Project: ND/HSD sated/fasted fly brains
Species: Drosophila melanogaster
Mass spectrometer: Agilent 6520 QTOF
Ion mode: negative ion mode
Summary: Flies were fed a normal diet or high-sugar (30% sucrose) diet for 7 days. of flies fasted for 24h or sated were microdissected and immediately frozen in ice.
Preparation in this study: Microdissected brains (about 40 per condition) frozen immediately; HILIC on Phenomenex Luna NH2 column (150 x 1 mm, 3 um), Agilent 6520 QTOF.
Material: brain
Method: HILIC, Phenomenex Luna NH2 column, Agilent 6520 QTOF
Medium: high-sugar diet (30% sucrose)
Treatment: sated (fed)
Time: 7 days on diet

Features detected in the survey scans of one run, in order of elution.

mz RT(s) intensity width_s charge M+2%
572.720 699 2.0e3 14 - -
598.754 699 1.9e3 13 - -
722.519 699 1.9e3 9 - -
434.760 699 1.9e3 9 - -
572.793 699 1.8e3 8 - -
436.924 699 1.8e3 9 - -
420.897 699 1.7e3 8 - -
200.931 699 1.7e3 7 - -
518.922 699 1.6e3 9 - -
618.886 699 1.5e3 9 - -
552.744 699 1.4e3 9 - -
612.704 699 1.3e3 9 - -
458.804 699 1.3e3 9 - -
342.974 699 1.2e3 9 - -
840.457 699 1.0e3 10 - -
474.832 699 1.0e3 9 - -
724.523 700 3.1e3 11 - -
272.924 700 2.8e3 9 - -
316.849 700 2.8e3 9 - -
608.628 700 2.5e3 13 - -
492.717 700 2.4e3 7 - -
778.479 700 2.1e3 16 - -
546.671 700 2.0e3 9 - -
530.709 700 2.0e3 8 - -
372.890 700 2.0e3 8 - -
222.979 700 1.9e3 9 - -
152.977 700 1.8e3 9 - -
786.490 700 1.6e3 12 - -
482.928 700 1.5e3 9 - -
518.842 700 1.5e3 9 - -
528.709 700 1.5e3 9 - -
454.809 700 1.4e3 9 - -
201.017 700 1.3e3 12 - -
212.064 700 1.1e3 10 - -
260.887 700 1.1e3 8 - -
844.431 700 9.5e2 10 - -
550.638 701 3.4e3 13 - -
490.680 701 2.4e3 24 - -
490.763 701 2.1e3 17 - -
492.760 701 1.9e3 12 - -
486.663 701 1.6e3 8 - -
666.558 701 1.6e3 11 - -
604.597 701 1.6e3 7 - -
586.636 701 1.4e3 7 - -
552.710 701 1.3e3 10 - -
388.712 701 1.2e3 7 - -
900.399 701 1.0e3 12 - -
1012.298 701 9.3e2 10 - -
956.351 701 9.1e2 6 - -
430.805 702 1.3e3 20 - -
428.704 702 1.0e3 9 - -
294.886 703 2.9e3 11 - -
776.485 703 2.2e3 10 - -
482.709 703 2.2e3 9 - -
600.624 703 1.9e3 9 - -
706.015 703 1.9e3 9 - -
424.752 703 1.7e3 13 - -
458.891 703 1.5e3 11 - -
1116.197 703 1.5e3 7 - -
788.472 703 1.5e3 8 - -
430.765 703 1.5e3 9 - -
548.749 703 1.4e3 9 - -
470.754 703 1.4e3 9 - -
1008.282 703 1.3e3 8 - -
486.700 703 1.2e3 9 - -
482.842 703 1.2e3 9 - -
176.970 703 1.1e3 13 - -
842.452 703 1.1e3 12 - -
324.805 705 3.4e3 9 - -
710.504 705 3.1e3 7 2 -
154.922 705 3.0e3 13 - -
548.673 705 2.9e3 14 - -
910.350 705 2.8e3 11 - -
440.718 705 2.7e3 9 - -
498.675 705 2.6e3 9 - -
791.474 705 2.2e3 8 - -
484.704 705 2.2e3 9 - -
883.375 705 2.2e3 7 - -
448.707 705 2.0e3 9 - -
668.581 705 1.9e3 7 - -
787.485 705 1.9e3 9 - -
784.503 705 1.7e3 9 - -
823.422 705 1.6e3 9 - -
350.846 705 1.6e3 9 - -
908.360 705 1.6e3 7 1 -
662.578 705 1.5e3 9 - -
598.634 705 1.5e3 9 - -
318.847 705 1.5e3 9 - -
468.757 705 1.5e3 9 - -
997.281 705 1.5e3 8 - -
466.760 705 1.4e3 9 - -
376.885 705 1.4e3 9 - -
164.082 705 1.3e3 7 - -
1010.291 705 1.2e3 9 - -
1027.256 706 1.8e3 11 - -
1115.191 706 1.4e3 8 - -
1142.169 706 1.3e3 10 - -
1002.922 707 2.5e3 15 - -
1000.925 707 2.2e3 26 - -
880.027 707 2.0e3 23 - -
1117.186 707 1.5e3 8 - -
967.302 707 1.5e3 10 - -
298.917 708 1.7e3 8 - -
512.769 708 1.4e3 20 - -
472.762 708 1.1e3 11 - -
282.889 708 9.2e2 10 - -
1086.063 709 2.8e3 17 1 89
1029.117 709 2.3e3 17 - -
787.381 709 1.9e3 14 - -
1085.068 709 1.8e3 17 - -
1150.000 709 1.3e3 17 - -
1055.092 709 1.2e3 17 - -
944.199 709 1.1e3 17 - -
1171.984 709 9.7e2 17 1 -
552.664 710 1.6e3 7 - -
492.724 710 1.3e3 14 - -
1146.007 711 2.8e3 14 - -
966.180 711 2.4e3 17 - -
1144.010 711 2.4e3 17 - -
422.911 711 2.4e3 11 - -
1000.143 711 2.3e3 17 - -
484.632 711 2.3e3 14 - -
884.252 711 2.2e3 17 - -
732.394 711 1.8e3 7 - -
1116.035 711 1.7e3 17 1 -
1002.140 711 1.7e3 17 1 -
434.694 711 1.4e3 7 - -
1173.986 711 1.2e3 14 - -
222.942 711 1.2e3 8 - -
560.763 711 9.6e2 9 - -
154.074 712 3.1e3 14 - -
96.939 712 2.9e3 14 - -
850.285 712 2.9e3 14 - -
737.383 712 2.5e3 14 - -
825.303 712 2.4e3 14 1 -
426.682 712 1.6e3 14 - -
175.052 712 1.4e3 14 - -
466.690 712 1.4e3 13 - -
1092.052 712 1.2e3 16 - -
356.866 712 1.1e3 6 - -
742.375 712 1.1e3 14 - -
1119.032 712 1.1e3 17 1 -
785.378 712 1.0e3 11 - -
456.737 712 1.0e3 14 - -
520.225 712 9.9e2 5 - -
1062.082 712 9.8e2 16 - -
705.411 712 9.6e2 11 - -
1091.058 712 9.5e2 17 - -
408.741 712 9.1e2 14 - -
674.443 713 3.3e3 14 - -
908.231 713 2.1e3 17 1 -
272.876 713 2.0e3 18 - -
252.832 713 1.7e3 7 - -
939.205 713 1.6e3 16 - -
546.583 713 1.4e3 9 - -
973.170 713 1.3e3 17 - -
448.720 713 1.3e3 10 - -
1142.014 713 1.3e3 17 1 -
879.256 713 1.1e3 17 - -
246.980 713 1.1e3 9 - -
1176.982 713 1.0e3 17 1 -
332.904 713 1.0e3 10 - -
890.239 713 9.8e2 13 - -
348.792 713 9.5e2 13 - -
1066.079 713 9.4e2 17 - -
366.737 713 9.2e2 10 - -
966.695 713 8.9e2 13 - -
1151.996 713 8.3e2 14 - -
697.397 713 8.2e2 17 - -
766.359 715 3.2e3 14 - -
793.348 715 3.2e3 11 - -
856.273 715 3.1e3 14 - -
824.308 715 3.0e3 14 - -
823.306 715 2.9e3 14 - -
999.144 715 2.7e3 17 - -
764.363 715 2.5e3 11 - -
1058.089 715 2.4e3 17 - -
940.200 715 2.2e3 17 1 72
1145.009 715 2.2e3 17 - -
621.486 715 1.9e3 14 - -
1060.086 715 1.9e3 17 1 -
885.248 715 1.8e3 17 - -
1024.126 715 1.7e3 17 1 -
1115.036 715 1.7e3 17 - -
827.299 715 1.6e3 14 - -
976.162 715 1.4e3 17 - -
350.789 715 1.3e3 7 - -
1031.116 715 1.2e3 17 - -
181.020 715 1.2e3 8 - -
887.247 715 1.1e3 16 1 -
652.460 715 1.1e3 13 - -
918.212 715 1.0e3 17 - -
964.194 715 9.8e2 17 - -
968.693 715 9.0e2 5 - -
604.528 715 8.8e2 9 - -
744.369 715 8.3e2 10 - -
310.781 715 8.2e2 10 - -
1026.120 716 3.3e3 17 1 -
791.365 716 2.8e3 14 - -
883.252 716 2.7e3 17 - -
